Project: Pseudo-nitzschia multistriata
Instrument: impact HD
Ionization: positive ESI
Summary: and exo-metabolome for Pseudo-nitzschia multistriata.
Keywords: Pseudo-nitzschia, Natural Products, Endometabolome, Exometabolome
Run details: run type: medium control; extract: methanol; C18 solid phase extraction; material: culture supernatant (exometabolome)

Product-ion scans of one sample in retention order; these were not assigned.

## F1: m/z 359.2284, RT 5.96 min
BEGIN PEAKS
peak 88.0683 / 332
peak 121.0256 / 277
peak 123.0423 / 285
peak 137.0230 / 269
peak 144.9793 / 269
peak 167.0774 / 301
peak 357.1350 / 332
peak 357.2485 / 496
peak 359.2299 / 10000
END PEAKS

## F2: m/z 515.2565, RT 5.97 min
BEGIN PEAKS
peak 123.0022 / 1875
peak 179.0394 / 593
peak 181.0516 / 616
peak 193.0524 / 649
peak 195.0726 / 836
peak 197.0511 / 712
peak 209.0560 / 582
peak 237.0879 / 1022
peak 295.1341 / 598
peak 435.2992 / 649
peak 512.4621 / 1237
peak 513.3185 / 644
peak 513.4251 / 768
peak 515.2587 / 10000
END PEAKS

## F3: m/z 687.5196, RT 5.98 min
BEGIN PEAKS
peak 197.0520 / 136
peak 255.0996 / 146
peak 589.4244 / 227
peak 603.3112 / 212
peak 684.5359 / 134
peak 685.3568 / 166
peak 685.4368 / 3281
peak 685.5599 / 1498
peak 687.5177 / 10000
END PEAKS

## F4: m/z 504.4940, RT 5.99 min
BEGIN PEAKS
peak 89.0144 / 2002
peak 123.0042 / 1228
peak 133.0493 / 2578
peak 144.0139 / 1029
peak 151.0649 / 9336
peak 152.0648 / 907
peak 155.0764 / 984
peak 179.0432 / 1040
peak 209.0531 / 1294
peak 237.0874 / 1095
peak 251.1090 / 984
peak 347.1680 / 1118
peak 501.3726 / 10000
peak 502.3820 / 2378
END PEAKS

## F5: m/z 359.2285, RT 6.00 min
BEGIN PEAKS
peak 91.0097 / 271
peak 109.0241 / 275
peak 123.0440 / 367
peak 173.0496 / 294
peak 177.0945 / 279
peak 195.1134 / 256
peak 357.1385 / 524
peak 359.2285 / 10000
END PEAKS

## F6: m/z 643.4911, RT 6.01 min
BEGIN PEAKS
peak 237.0875 / 56
peak 283.2462 / 89
peak 511.3015 / 204
peak 531.3577 / 73
peak 641.5209 / 91
peak 643.4910 / 10000
END PEAKS

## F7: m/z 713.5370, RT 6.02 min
BEGIN PEAKS
peak 123.0042 / 252
peak 211.0720 / 147
peak 237.0843 / 140
peak 281.1161 / 146
peak 323.1321 / 137
peak 329.1422 / 174
peak 357.1339 / 130
peak 409.2066 / 126
peak 633.4547 / 1465
peak 634.4595 / 301
peak 710.5591 / 319
peak 711.5198 / 256
peak 711.5843 / 142
peak 713.5377 / 10000
END PEAKS

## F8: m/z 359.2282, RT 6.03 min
BEGIN PEAKS
peak 101.0172 / 388
peak 124.0481 / 437
peak 195.1135 / 437
peak 225.1653 / 335
peak 277.0773 / 330
peak 303.0996 / 403
peak 357.1330 / 398
peak 359.2277 / 10000
END PEAKS

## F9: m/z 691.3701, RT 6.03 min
BEGIN PEAKS
peak 197.0513 / 162
peak 211.0706 / 215
peak 215.0980 / 168
peak 309.2647 / 145
peak 323.1409 / 153
peak 337.1111 / 151
peak 357.1412 / 137
peak 387.1956 / 159
peak 571.4167 / 309
peak 603.3211 / 274
peak 687.5162 / 200
peak 688.5229 / 496
peak 689.5309 / 1738
peak 691.3707 / 10000
END PEAKS

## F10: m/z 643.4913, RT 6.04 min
BEGIN PEAKS
peak 531.3620 / 74
peak 641.5309 / 121
peak 643.4910 / 10000
END PEAKS

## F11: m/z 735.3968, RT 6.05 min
BEGIN PEAKS
peak 74.0480 / 150
peak 104.0648 / 105
peak 137.0220 / 109
peak 223.0702 / 150
peak 309.2614 / 134
peak 323.1289 / 163
peak 363.1663 / 122
peak 615.4425 / 153
peak 616.4492 / 115
peak 635.4608 / 127
peak 731.5392 / 112
peak 732.5438 / 285
peak 733.5530 / 412
peak 735.3964 / 10000
END PEAKS

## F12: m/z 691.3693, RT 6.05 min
BEGIN PEAKS
peak 123.0050 / 238
peak 137.0221 / 246
peak 193.0557 / 213
peak 197.0509 / 319
peak 255.1003 / 388
peak 323.1373 / 283
peak 385.1671 / 230
peak 387.1823 / 224
peak 419.2278 / 295
peak 603.3236 / 217
peak 688.4538 / 274
peak 688.5123 / 348
peak 689.5308 / 933
peak 691.3705 / 10000
END PEAKS

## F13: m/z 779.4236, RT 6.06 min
BEGIN PEAKS
peak 122.0605 / 451
peak 123.0034 / 156
peak 197.0557 / 178
peak 205.0614 / 235
peak 209.0503 / 168
peak 223.0737 / 135
peak 267.1075 / 154
peak 659.4725 / 132
peak 679.4683 / 150
peak 691.3745 / 216
peak 775.5884 / 130
peak 777.5720 / 269
peak 777.6835 / 191
peak 779.4251 / 10000
END PEAKS

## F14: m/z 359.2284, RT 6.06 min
BEGIN PEAKS
peak 87.9751 / 421
peak 111.0407 / 346
peak 123.0006 / 414
peak 139.0407 / 349
peak 148.9920 / 577
peak 357.1729 / 251
peak 357.2095 / 353
peak 357.2448 / 255
peak 359.2281 / 10000
END PEAKS

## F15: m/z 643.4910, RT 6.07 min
BEGIN PEAKS
peak 181.0562 / 177
peak 277.1988 / 137
peak 283.2433 / 139
peak 511.3004 / 150
peak 640.5256 / 305
peak 641.5321 / 3303
peak 643.4916 / 10000
END PEAKS

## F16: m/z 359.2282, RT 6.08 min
BEGIN PEAKS
peak 86.9993 / 279
peak 109.0612 / 290
peak 111.0042 / 321
peak 113.0229 / 311
peak 123.0427 / 410
peak 137.0615 / 551
peak 197.0564 / 360
peak 357.1339 / 381
peak 357.2552 / 247
peak 359.2281 / 10000
END PEAKS

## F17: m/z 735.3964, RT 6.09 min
BEGIN PEAKS
peak 137.0252 / 778
peak 283.0996 / 502
peak 323.1346 / 570
peak 325.1117 / 493
peak 343.1542 / 439
peak 381.1789 / 457
peak 407.2321 / 443
peak 615.4197 / 416
peak 731.5508 / 533
peak 732.5543 / 2383
peak 733.3693 / 606
peak 733.5524 / 1365
peak 733.6317 / 411
peak 735.3960 / 10000
END PEAKS

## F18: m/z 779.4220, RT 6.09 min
BEGIN PEAKS
peak 118.0842 / 759
peak 122.0596 / 689
peak 123.0053 / 788
peak 137.0213 / 466
peak 175.1025 / 400
peak 181.0545 / 491
peak 217.0791 / 388
peak 293.1218 / 623
peak 297.1109 / 400
peak 365.1471 / 355
peak 423.1777 / 392
peak 777.5756 / 829
peak 777.6725 / 462
peak 779.4250 / 10000
END PEAKS

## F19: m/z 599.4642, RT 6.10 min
BEGIN PEAKS
peak 122.0580 / 117
peak 123.0028 / 69
peak 124.0499 / 410
peak 363.1624 / 63
peak 487.3398 / 122
peak 597.2987 / 61
peak 597.4533 / 84
peak 599.4647 / 10000
END PEAKS

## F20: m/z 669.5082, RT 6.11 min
BEGIN PEAKS
peak 123.0056 / 198
peak 177.0603 / 187
peak 179.0396 / 141
peak 181.0565 / 155
peak 193.0578 / 125
peak 197.0535 / 192
peak 209.0576 / 153
peak 235.1111 / 131
peak 237.0882 / 137
peak 267.1019 / 168
peak 589.4309 / 235
peak 666.5363 / 146
peak 667.5477 / 159
peak 669.5086 / 10000
END PEAKS

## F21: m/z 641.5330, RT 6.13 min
BEGIN PEAKS
peak 123.0033 / 446
peak 181.0543 / 309
peak 209.0519 / 529
peak 237.0865 / 345
peak 283.2456 / 1621
peak 284.2481 / 673
peak 311.1258 / 264
peak 325.1520 / 245
peak 341.1494 / 232
peak 385.1756 / 232
peak 638.5402 / 390
peak 639.4079 / 660
peak 639.5214 / 1382
peak 641.5337 / 10000
END PEAKS

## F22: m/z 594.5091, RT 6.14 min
BEGIN PEAKS
peak 283.2454 / 10000
peak 284.2481 / 1851
END PEAKS

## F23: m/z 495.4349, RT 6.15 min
BEGIN PEAKS
peak 123.0041 / 199
peak 137.0235 / 141
peak 193.0566 / 141
peak 209.0541 / 200
peak 223.0703 / 161
peak 251.0278 / 258
peak 251.1012 / 257
peak 279.1384 / 161
peak 307.0936 / 273
peak 363.1614 / 148
peak 441.2140 / 153
peak 493.2655 / 144
peak 493.3091 / 210
peak 495.4332 / 10000
END PEAKS

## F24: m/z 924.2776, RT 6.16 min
BEGIN PEAKS
peak 167.0242 / 1316
peak 284.9905 / 1986
peak 299.0472 / 3252
peak 300.0444 / 1401
peak 355.0575 / 10000
peak 356.0567 / 2507
peak 357.0549 / 1879
peak 359.0162 / 4524
peak 361.0136 / 1561
peak 371.0909 / 3499
peak 372.0882 / 1665
peak 429.0823 / 3208
peak 445.1120 / 1254
peak 599.4707 / 1638
END PEAKS

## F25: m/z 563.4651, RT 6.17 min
BEGIN PEAKS
peak 153.0223 / 852
peak 181.0213 / 641
peak 191.0800 / 657
peak 209.0922 / 10000
peak 210.0962 / 1058
peak 237.0905 / 5942
peak 238.0939 / 842
END PEAKS

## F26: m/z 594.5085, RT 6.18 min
BEGIN PEAKS
peak 122.0579 / 873
peak 123.0047 / 587
peak 124.0497 / 1136
peak 133.0511 / 995
peak 209.0923 / 525
peak 237.0890 / 589
peak 239.1262 / 1824
peak 283.2448 / 10000
peak 284.2490 / 2283
peak 310.2957 / 493
END PEAKS

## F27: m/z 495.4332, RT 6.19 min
BEGIN PEAKS
peak 123.0078 / 446
peak 137.0238 / 193
peak 179.0408 / 287
peak 193.0578 / 305
peak 223.0704 / 281
peak 237.0881 / 532
peak 251.1049 / 307
peak 307.0941 / 315
peak 337.1549 / 203
peak 363.1647 / 516
peak 441.2071 / 460
peak 493.2271 / 297
peak 493.3096 / 540
peak 495.4341 / 10000
END PEAKS

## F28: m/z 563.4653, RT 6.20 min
BEGIN PEAKS
peak 153.0217 / 984
peak 181.0215 / 673
peak 191.0800 / 709
peak 209.0923 / 10000
peak 210.0957 / 1340
peak 219.0782 / 432
peak 237.0903 / 6113
peak 238.0934 / 931
END PEAKS

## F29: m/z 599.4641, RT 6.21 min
BEGIN PEAKS
peak 124.0512 / 580
peak 597.5057 / 10000
peak 599.4645 / 6860
END PEAKS

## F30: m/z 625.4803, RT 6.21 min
BEGIN PEAKS
peak 455.9807 / 89
peak 475.9851 / 112
peak 477.9856 / 120
peak 513.3489 / 96
peak 540.0026 / 242
peak 541.0068 / 99
peak 558.0173 / 132
peak 622.0291 / 1978
peak 623.0333 / 813
peak 623.5277 / 85
peak 625.4805 / 10000
END PEAKS

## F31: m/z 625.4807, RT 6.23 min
BEGIN PEAKS
peak 123.0027 / 100
peak 393.9583 / 140
peak 413.9690 / 101
peak 475.9929 / 109
peak 477.9868 / 197
peak 540.0016 / 416
peak 541.0024 / 148
peak 558.0132 / 225
peak 622.0300 / 2307
peak 622.5139 / 157
peak 623.0323 / 977
peak 623.5189 / 119
peak 625.4803 / 10000
END PEAKS

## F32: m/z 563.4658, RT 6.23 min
BEGIN PEAKS
peak 123.0044 / 480
peak 153.0214 / 1012
peak 181.0206 / 684
peak 191.0796 / 1012
peak 209.0925 / 10000
peak 210.0964 / 1490
peak 237.0896 / 5967
peak 238.0930 / 955
peak 282.2586 / 570
peak 293.1568 / 583
peak 561.3961 / 684
peak 563.4621 / 798
END PEAKS

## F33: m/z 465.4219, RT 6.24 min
BEGIN PEAKS
peak 123.0027 / 464
peak 163.0445 / 284
peak 177.0640 / 154
peak 179.0402 / 274
peak 237.0900 / 296
peak 239.0760 / 170
peak 251.1034 / 214
peak 253.0847 / 216
peak 263.1039 / 156
peak 270.3062 / 150
peak 347.1278 / 152
peak 447.1992 / 184
peak 463.2605 / 296
peak 465.4220 / 10000
END PEAKS

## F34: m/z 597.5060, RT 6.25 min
BEGIN PEAKS
peak 122.0589 / 390
peak 123.0022 / 102
peak 124.0505 / 591
peak 179.0747 / 94
peak 181.0555 / 104
peak 195.0728 / 115
peak 197.0491 / 101
peak 209.0531 / 97
peak 223.0707 / 109
peak 295.1356 / 88
peak 323.1278 / 93
peak 595.3719 / 170
peak 595.4875 / 647
peak 597.5064 / 10000
END PEAKS

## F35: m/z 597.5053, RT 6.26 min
BEGIN PEAKS
peak 122.0581 / 425
peak 124.0496 / 722
peak 179.0733 / 145
peak 181.0555 / 158
peak 197.0516 / 186
peak 209.0548 / 260
peak 211.0685 / 162
peak 267.0999 / 172
peak 279.1385 / 162
peak 293.1162 / 188
peak 363.1586 / 141
peak 595.3839 / 375
peak 595.4879 / 992
peak 597.5061 / 10000
END PEAKS

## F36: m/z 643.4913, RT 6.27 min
BEGIN PEAKS
peak 123.0059 / 591
peak 137.0229 / 845
peak 197.0596 / 620
peak 283.2458 / 1809
peak 311.1330 / 608
peak 313.1500 / 862
peak 329.1377 / 696
peak 555.4360 / 1703
peak 556.4324 / 880
peak 640.5220 / 4724
peak 641.4030 / 782
peak 641.5258 / 2336
peak 641.5776 / 1100
peak 643.4910 / 10000
END PEAKS

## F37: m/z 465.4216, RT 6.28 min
BEGIN PEAKS
peak 97.0223 / 431
peak 123.0045 / 558
peak 166.0705 / 399
peak 195.0740 / 339
peak 207.0701 / 352
peak 207.1060 / 336
peak 221.0948 / 349
peak 235.1042 / 377
peak 237.0868 / 412
peak 279.1425 / 520
peak 309.1185 / 434
peak 463.2586 / 979
peak 463.2953 / 814
peak 465.4233 / 10000
END PEAKS

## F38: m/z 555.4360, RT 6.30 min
BEGIN PEAKS
peak 123.0043 / 923
peak 163.0441 / 732
peak 181.0550 / 667
peak 209.0520 / 952
peak 221.0900 / 546
peak 255.0682 / 526
peak 293.1209 / 484
peak 295.1365 / 522
peak 299.0420 / 493
peak 311.1351 / 596
peak 552.4670 / 2512
peak 553.2921 / 890
peak 553.4795 / 3179
peak 555.4361 / 10000
END PEAKS

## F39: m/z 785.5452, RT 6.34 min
BEGIN PEAKS
peak 122.0585 / 5415
peak 123.0625 / 612
peak 124.0494 / 1259
peak 283.2443 / 692
peak 345.0861 / 1038
peak 513.2817 / 10000
peak 514.2848 / 2964
peak 515.2798 / 652
peak 551.3248 / 655
peak 607.3961 / 476
peak 649.4103 / 6338
peak 650.4166 / 2330
peak 651.4121 / 1196
peak 785.5421 / 8936
END PEAKS

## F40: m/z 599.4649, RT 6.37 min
BEGIN PEAKS
peak 122.0589 / 1483
peak 123.0048 / 423
peak 124.0491 / 1870
peak 139.0377 / 446
peak 177.0608 / 435
peak 195.0766 / 431
peak 209.0505 / 453
peak 237.0878 / 985
peak 249.0882 / 420
peak 323.1305 / 611
peak 375.2022 / 715
peak 596.4946 / 4934
peak 597.5024 / 3071
peak 599.4654 / 10000
END PEAKS

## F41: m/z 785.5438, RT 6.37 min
BEGIN PEAKS
peak 122.0590 / 8359
peak 124.0491 / 2076
peak 345.0844 / 996
peak 495.2618 / 1334
peak 513.2804 / 10000
peak 514.2856 / 2725
peak 515.2846 / 1967
peak 607.3927 / 916
peak 649.4109 / 7422
peak 650.4114 / 2091
peak 651.4097 / 931
peak 663.4541 / 1504
peak 782.4349 / 931
peak 785.5421 / 9209
END PEAKS

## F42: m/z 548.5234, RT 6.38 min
BEGIN PEAKS
peak 89.0156 / 3655
peak 107.0308 / 837
peak 122.0583 / 745
peak 123.0034 / 1348
peak 133.0503 / 4788
peak 151.0671 / 694
peak 177.0777 / 730
peak 181.0554 / 1251
peak 195.0956 / 10000
peak 196.1018 / 710
peak 264.2494 / 1373
peak 545.3962 / 786
peak 545.4464 / 842
peak 546.4550 / 643
END PEAKS

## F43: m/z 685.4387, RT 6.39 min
BEGIN PEAKS
peak 123.0049 / 522
peak 245.0256 / 353
peak 413.2249 / 7427
peak 414.2270 / 1625
peak 415.2239 / 456
peak 549.3554 / 2654
peak 550.3574 / 914
peak 683.4305 / 575
peak 685.4378 / 10000
END PEAKS

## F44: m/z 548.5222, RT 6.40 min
BEGIN PEAKS
peak 89.0153 / 3494
peak 107.0309 / 537
peak 123.0026 / 972
peak 133.0502 / 5259
peak 151.0641 / 1399
peak 177.0849 / 1443
peak 193.0568 / 613
peak 195.0963 / 10000
peak 196.1004 / 977
peak 197.0514 / 701
peak 237.0876 / 728
peak 255.0973 / 640
peak 264.2520 / 720
peak 545.3795 / 990
END PEAKS

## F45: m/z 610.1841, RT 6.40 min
BEGIN PEAKS
peak 72.9986 / 1240
peak 149.0116 / 1000
peak 167.0254 / 3350
peak 239.0736 / 5024
peak 284.9928 / 5010
peak 285.9914 / 1252
peak 299.0459 / 6494
peak 300.0464 / 1411
peak 303.0031 / 1842
peak 355.0587 / 10000
peak 356.0585 / 3674
peak 357.0551 / 1508
peak 373.0654 / 1024
peak 418.9858 / 2524
END PEAKS

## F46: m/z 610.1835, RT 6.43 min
BEGIN PEAKS
peak 149.0109 / 2240
peak 167.0245 / 3286
peak 197.0545 / 1182
peak 239.0730 / 7285
peak 284.9921 / 4434
peak 285.9978 / 1509
peak 297.2620 / 1200
peak 299.0445 / 5479
peak 355.0569 / 10000
peak 356.0576 / 4497
peak 357.0492 / 1444
peak 418.9889 / 1581
peak 419.9897 / 1242
peak 607.5298 / 1313
END PEAKS

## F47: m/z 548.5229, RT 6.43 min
BEGIN PEAKS
peak 89.0159 / 2744
peak 101.0189 / 846
peak 123.0032 / 1256
peak 133.0501 / 3445
peak 137.0209 / 1478
peak 177.0871 / 1273
peak 179.0401 / 1256
peak 195.0957 / 10000
peak 196.1019 / 812
peak 207.0753 / 1461
peak 267.1034 / 1248
peak 545.3214 / 966
peak 545.3991 / 2136
peak 546.4008 / 1128
END PEAKS

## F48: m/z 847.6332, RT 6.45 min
BEGIN PEAKS
peak 123.0037 / 98
peak 181.0549 / 150
peak 186.0814 / 105
peak 209.0532 / 90
peak 255.1002 / 83
peak 311.2780 / 628
peak 312.2841 / 239
peak 355.0514 / 87
peak 385.1685 / 105
peak 397.1776 / 97
peak 503.2390 / 96
peak 844.6915 / 82
peak 845.6850 / 96
peak 847.6322 / 10000
END PEAKS

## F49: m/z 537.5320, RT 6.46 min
BEGIN PEAKS
peak 281.2791 / 1731
peak 282.2615 / 10000
peak 283.2633 / 2170
peak 299.2904 / 2094
peak 497.2774 / 755
END PEAKS

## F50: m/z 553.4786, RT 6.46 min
BEGIN PEAKS
peak 123.0049 / 410
peak 177.0592 / 374
peak 193.0555 / 362
peak 209.0516 / 366
peak 223.0720 / 368
peak 237.0863 / 469
peak 264.2503 / 322
peak 295.1349 / 406
peak 309.1552 / 414
peak 550.6277 / 620
peak 551.3404 / 565
peak 551.4636 / 4290
peak 551.6201 / 477
peak 553.4767 / 10000
END PEAKS

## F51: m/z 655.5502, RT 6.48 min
BEGIN PEAKS
peak 123.0046 / 158
peak 137.0212 / 166
peak 181.0579 / 106
peak 209.0532 / 202
peak 237.0891 / 136
peak 253.0811 / 110
peak 309.1524 / 116
peak 323.1347 / 215
peak 341.1453 / 107
peak 381.1794 / 137
peak 652.5591 / 144
peak 653.3905 / 187
peak 653.5308 / 899
peak 655.5501 / 10000
END PEAKS

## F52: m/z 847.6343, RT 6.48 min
BEGIN PEAKS
peak 181.0547 / 254
peak 183.0359 / 209
peak 186.0862 / 396
peak 195.0733 / 233
peak 197.0505 / 200
peak 237.0883 / 392
peak 255.1026 / 239
peak 299.0451 / 254
peak 311.2799 / 399
peak 312.2817 / 198
peak 489.2212 / 202
peak 844.6710 / 239
peak 845.6786 / 302
peak 847.6319 / 10000
END PEAKS

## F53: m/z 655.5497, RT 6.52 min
BEGIN PEAKS
peak 123.0043 / 92
peak 133.0490 / 181
peak 177.0867 / 82
peak 181.0555 / 108
peak 183.0370 / 117
peak 197.0538 / 113
peak 209.0515 / 145
peak 223.0710 / 86
peak 251.1047 / 116
peak 283.2449 / 141
peak 573.4348 / 82
peak 652.6008 / 98
peak 653.5371 / 514
peak 655.5497 / 10000
END PEAKS

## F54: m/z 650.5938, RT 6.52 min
BEGIN PEAKS
peak 89.0160 / 2472
peak 121.0624 / 712
peak 122.0587 / 795
peak 133.0504 / 9482
peak 177.0835 / 3525
peak 193.0553 / 695
peak 195.0926 / 1495
peak 283.1568 / 10000
peak 283.2449 / 1727
peak 284.1621 / 751
peak 297.2624 / 861
peak 573.4368 / 751
peak 648.5195 / 1021
peak 650.5898 / 1038
END PEAKS

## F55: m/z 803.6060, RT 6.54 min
BEGIN PEAKS
peak 123.0043 / 57
peak 137.0251 / 77
peak 138.0580 / 101
peak 144.0134 / 90
peak 179.0417 / 51
peak 311.1342 / 70
peak 311.2761 / 224
peak 312.2829 / 225
peak 313.2856 / 52
peak 385.1661 / 51
peak 421.1877 / 71
peak 800.6385 / 61
peak 801.6185 / 89
peak 803.6052 / 10000
END PEAKS

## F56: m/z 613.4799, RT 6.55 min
BEGIN PEAKS
peak 121.0267 / 206
peak 123.0028 / 254
peak 137.0229 / 300
peak 181.0546 / 325
peak 193.0554 / 228
peak 197.0517 / 326
peak 209.0560 / 254
peak 267.0996 / 178
peak 327.1292 / 205
peak 329.1469 / 220
peak 610.5081 / 390
peak 611.3300 / 282
peak 611.5204 / 365
peak 613.4792 / 10000
END PEAKS

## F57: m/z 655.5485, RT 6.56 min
BEGIN PEAKS
peak 123.0066 / 176
peak 195.0712 / 299
peak 197.0510 / 223
peak 209.0520 / 253
peak 237.0889 / 233
peak 283.2453 / 230
peak 295.1357 / 444
peak 323.1344 / 222
peak 324.1325 / 162
peak 337.1458 / 159
peak 573.4325 / 412
peak 653.3849 / 171
peak 653.5331 / 1552
peak 655.5497 / 10000
END PEAKS

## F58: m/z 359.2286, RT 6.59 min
BEGIN PEAKS
peak 111.0423 / 411
peak 138.0610 / 485
peak 159.0859 / 362
peak 163.0747 / 333
peak 209.0517 / 485
peak 213.0853 / 352
peak 357.2554 / 558
peak 359.2309 / 10000
END PEAKS

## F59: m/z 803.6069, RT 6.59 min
BEGIN PEAKS
peak 121.0271 / 825
peak 137.0231 / 1571
peak 138.0569 / 6104
peak 139.0404 / 1127
peak 139.0598 / 1285
peak 142.0864 / 1246
peak 144.0129 / 8804
peak 207.0708 / 1365
peak 237.0872 / 928
peak 255.0996 / 1063
peak 357.1388 / 825
peak 705.5212 / 1024
peak 801.6426 / 3350
peak 803.6014 / 10000
END PEAKS

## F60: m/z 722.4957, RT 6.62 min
BEGIN PEAKS
peak 439.1949 / 813
peak 495.2607 / 4470
peak 496.2648 / 1272
peak 551.3258 / 5142
peak 552.3295 / 1741
peak 607.3901 / 4353
peak 608.3940 / 1793
peak 663.4551 / 2578
peak 664.4583 / 1255
peak 685.4370 / 10000
peak 686.4401 / 2172
END PEAKS

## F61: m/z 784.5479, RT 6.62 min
BEGIN PEAKS
peak 122.0586 / 10000
peak 123.0613 / 980
peak 124.0493 / 3484
peak 495.2613 / 1375
peak 551.3268 / 1647
peak 552.3312 / 536
peak 607.3899 / 1912
peak 608.3936 / 627
peak 663.4535 / 1107
peak 664.4596 / 461
END PEAKS

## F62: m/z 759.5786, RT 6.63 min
BEGIN PEAKS
peak 94.0221 / 706
peak 100.0329 / 151
peak 100.0705 / 94
peak 102.0861 / 688
peak 312.2823 / 145
peak 495.2585 / 288
peak 496.2611 / 113
peak 551.3239 / 564
peak 552.3297 / 139
peak 607.3890 / 467
peak 608.3923 / 113
peak 663.4523 / 287
peak 664.4598 / 119
peak 759.5779 / 10000
END PEAKS

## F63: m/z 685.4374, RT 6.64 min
BEGIN PEAKS
peak 685.4374 / 10000
END PEAKS

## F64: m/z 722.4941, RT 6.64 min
BEGIN PEAKS
peak 439.1954 / 800
peak 495.2609 / 4746
peak 496.2647 / 1504
peak 551.3261 / 5469
peak 552.3301 / 1797
peak 607.3902 / 4353
peak 608.3941 / 1733
peak 609.3980 / 457
peak 663.4555 / 2423
peak 664.4581 / 1125
peak 685.4375 / 10000
peak 686.4408 / 2124
END PEAKS

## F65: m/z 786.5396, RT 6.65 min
BEGIN PEAKS
peak 122.0586 / 10000
peak 123.0620 / 1113
peak 124.0494 / 5464
peak 495.2608 / 1873
peak 496.2632 / 546
peak 551.3250 / 2274
peak 552.3317 / 923
peak 607.3908 / 2216
peak 608.3950 / 975
peak 663.4535 / 1555
peak 664.4567 / 664
END PEAKS

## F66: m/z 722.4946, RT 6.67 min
BEGIN PEAKS
peak 439.1957 / 956
peak 495.2611 / 4717
peak 496.2646 / 1516
peak 551.3264 / 5508
peak 552.3285 / 1849
peak 607.3907 / 4583
peak 608.3943 / 1851
peak 663.4547 / 2590
peak 664.4578 / 1133
peak 685.4372 / 10000
peak 686.4405 / 2029
END PEAKS

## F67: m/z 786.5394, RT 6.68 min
BEGIN PEAKS
peak 122.0588 / 10000
peak 123.0612 / 845
peak 124.0496 / 5449
peak 495.2613 / 1991
peak 496.2657 / 500
peak 551.3257 / 2429
peak 552.3292 / 889
peak 607.3901 / 2343
peak 608.3936 / 960
peak 663.4539 / 1417
peak 664.4557 / 682
END PEAKS

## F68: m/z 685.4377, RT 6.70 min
BEGIN PEAKS
peak 685.4376 / 10000
END PEAKS

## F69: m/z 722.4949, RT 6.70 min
BEGIN PEAKS
peak 439.1954 / 861
peak 495.2610 / 4700
peak 496.2661 / 1396
peak 551.3262 / 4685
peak 552.3301 / 1636
peak 607.3911 / 3650
peak 608.3931 / 1536
peak 663.4550 / 1896
peak 664.4598 / 793
peak 685.4379 / 10000
peak 686.4407 / 2128
END PEAKS

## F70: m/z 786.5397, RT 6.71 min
BEGIN PEAKS
peak 122.0588 / 10000
peak 123.0619 / 1169
peak 124.0496 / 3135
peak 495.2611 / 1060
peak 551.3265 / 1506
peak 552.3318 / 465
peak 607.3908 / 1440
peak 608.3968 / 578
peak 663.4549 / 888
END PEAKS

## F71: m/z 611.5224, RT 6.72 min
BEGIN PEAKS
peak 193.0595 / 79
peak 195.0732 / 92
peak 209.0523 / 147
peak 235.1078 / 141
peak 279.1414 / 60
peak 293.1168 / 77
peak 309.1163 / 73
peak 323.1329 / 127
peak 325.1334 / 61
peak 483.2577 / 74
peak 608.4431 / 67
peak 609.3289 / 98
peak 609.5056 / 1266
peak 611.5222 / 10000
END PEAKS

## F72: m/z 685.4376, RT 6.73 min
BEGIN PEAKS
peak 685.4380 / 10000
END PEAKS

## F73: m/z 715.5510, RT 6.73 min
BEGIN PEAKS
peak 312.2823 / 64
peak 715.5510 / 10000
END PEAKS

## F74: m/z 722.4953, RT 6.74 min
BEGIN PEAKS
peak 439.1962 / 621
peak 495.2613 / 3835
peak 496.2636 / 1108
peak 551.3267 / 4373
peak 552.3300 / 1493
peak 607.3901 / 3557
peak 608.3943 / 1416
peak 663.4547 / 2073
peak 664.4586 / 909
peak 685.4376 / 10000
peak 686.4432 / 2081
END PEAKS

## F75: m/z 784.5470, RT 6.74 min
BEGIN PEAKS
peak 122.0590 / 10000
peak 123.0619 / 862
peak 124.0495 / 2971
peak 495.2624 / 620
peak 551.3271 / 948
peak 607.3940 / 1175
peak 663.4514 / 651
END PEAKS

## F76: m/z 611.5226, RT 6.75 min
BEGIN PEAKS
peak 123.0056 / 242
peak 137.0233 / 220
peak 181.0526 / 206
peak 195.0742 / 245
peak 251.1049 / 264
peak 253.0819 / 271
peak 265.1229 / 171
peak 329.1453 / 302
peak 381.1855 / 213
peak 525.2659 / 188
peak 609.3444 / 334
peak 609.4511 / 271
peak 609.5077 / 3560
peak 611.5210 / 10000
END PEAKS

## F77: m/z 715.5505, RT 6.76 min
BEGIN PEAKS
peak 123.0028 / 60
peak 137.0219 / 74
peak 195.0729 / 60
peak 197.0536 / 118
peak 209.0509 / 53
peak 329.1398 / 55
peak 371.1557 / 81
peak 712.5847 / 178
peak 713.4847 / 51
peak 713.5903 / 281
peak 715.5513 / 10000
END PEAKS

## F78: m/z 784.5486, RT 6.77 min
BEGIN PEAKS
peak 118.0838 / 503
peak 122.0587 / 10000
peak 123.0618 / 1129
peak 124.0497 / 2264
peak 495.2593 / 743
peak 507.2884 / 627
peak 551.3251 / 936
peak 552.3297 / 479
peak 607.3917 / 1229
peak 663.4577 / 688
END PEAKS

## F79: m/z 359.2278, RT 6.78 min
BEGIN PEAKS
peak 97.0214 / 544
peak 111.0029 / 374
peak 121.0624 / 268
peak 123.0420 / 455
peak 209.0527 / 597
peak 357.1333 / 423
peak 357.2160 / 272
peak 357.2470 / 353
peak 359.2282 / 10000
END PEAKS

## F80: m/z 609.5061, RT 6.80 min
BEGIN PEAKS
peak 123.0046 / 227
peak 193.0589 / 201
peak 197.0522 / 218
peak 223.0732 / 162
peak 237.0860 / 136
peak 249.0883 / 131
peak 251.1063 / 128
peak 309.1061 / 139
peak 323.1326 / 170
peak 323.1717 / 129
peak 606.4240 / 125
peak 607.2368 / 133
peak 607.5154 / 180
peak 609.5065 / 10000
END PEAKS

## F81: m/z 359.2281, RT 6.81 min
BEGIN PEAKS
peak 86.9977 / 341
peak 123.0033 / 488
peak 123.0406 / 328
peak 136.0497 / 333
peak 149.0627 / 286
peak 209.0525 / 358
peak 357.1349 / 392
peak 357.2093 / 278
peak 357.2513 / 741
peak 359.2294 / 10000
END PEAKS

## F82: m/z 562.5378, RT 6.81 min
BEGIN PEAKS
peak 89.0149 / 3347
peak 107.0290 / 628
peak 133.0504 / 4778
peak 134.0528 / 558
peak 151.0633 / 1367
peak 177.0839 / 1128
peak 195.0956 / 10000
peak 196.0994 / 1010
peak 209.0559 / 729
peak 559.5121 / 956
peak 560.5140 / 654
END PEAKS

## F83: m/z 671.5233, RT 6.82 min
BEGIN PEAKS
peak 253.0852 / 52
peak 668.5486 / 98
peak 671.5230 / 10000
END PEAKS

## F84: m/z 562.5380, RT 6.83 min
BEGIN PEAKS
peak 89.0152 / 2993
peak 107.0301 / 625
peak 133.0500 / 5327
peak 151.0637 / 979
peak 177.0830 / 1028
peak 195.0961 / 10000
peak 196.1001 / 1097
peak 310.2978 / 401
peak 559.5146 / 513
peak 560.5206 / 940
END PEAKS

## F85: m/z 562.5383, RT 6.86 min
BEGIN PEAKS
peak 89.0159 / 3335
peak 107.0314 / 535
peak 133.0497 / 5562
peak 137.0233 / 460
peak 151.0635 / 682
peak 177.0828 / 1055
peak 195.0963 / 10000
peak 196.1010 / 954
peak 559.5148 / 732
peak 560.5250 / 462
END PEAKS

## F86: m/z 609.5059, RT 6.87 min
BEGIN PEAKS
peak 123.0051 / 422
peak 197.0499 / 254
peak 237.0871 / 289
peak 251.1094 / 384
peak 267.1054 / 291
peak 279.0971 / 266
peak 295.1354 / 188
peak 307.1413 / 256
peak 309.1526 / 345
peak 311.1291 / 339
peak 579.9207 / 209
peak 607.2829 / 223
peak 607.3187 / 221
peak 609.5070 / 10000
END PEAKS

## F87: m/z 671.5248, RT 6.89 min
BEGIN PEAKS
peak 123.0045 / 187
peak 183.0368 / 138
peak 193.0559 / 110
peak 195.0737 / 199
peak 209.0513 / 123
peak 223.0706 / 158
peak 293.1193 / 144
peak 295.1364 / 140
peak 341.1421 / 149
peak 353.1437 / 156
peak 668.5535 / 600
peak 669.4177 / 229
peak 669.5624 / 861
peak 671.5233 / 10000
END PEAKS

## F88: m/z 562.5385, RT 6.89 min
BEGIN PEAKS
peak 89.0156 / 2446
peak 107.0286 / 527
peak 123.0046 / 484
peak 133.0504 / 4602
peak 151.0629 / 1320
peak 177.0833 / 481
peak 193.0564 / 651
peak 195.0964 / 10000
peak 196.0994 / 742
peak 310.2926 / 433
peak 559.5245 / 890
peak 560.5149 / 850
END PEAKS

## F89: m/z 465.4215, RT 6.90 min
BEGIN PEAKS
peak 139.0397 / 278
peak 161.1014 / 247
peak 181.0598 / 408
peak 209.0502 / 298
peak 223.0686 / 436
peak 237.0876 / 335
peak 251.1051 / 245
peak 277.1176 / 397
peak 291.1419 / 340
peak 333.1464 / 247
peak 407.1983 / 329
peak 463.2542 / 546
peak 463.2964 / 562
peak 465.4210 / 10000
END PEAKS

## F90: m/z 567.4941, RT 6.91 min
BEGIN PEAKS
peak 123.0022 / 113
peak 123.0427 / 102
peak 181.0541 / 92
peak 193.0564 / 83
peak 209.0576 / 79
peak 211.0719 / 80
peak 237.0861 / 114
peak 277.1271 / 81
peak 295.1348 / 88
peak 310.2943 / 277
peak 323.1303 / 80
peak 565.2953 / 80
peak 565.4778 / 1222
peak 567.4935 / 10000
END PEAKS

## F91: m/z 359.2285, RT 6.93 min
BEGIN PEAKS
peak 109.0601 / 262
peak 357.1400 / 467
peak 357.2543 / 1339
peak 359.2292 / 10000
END PEAKS
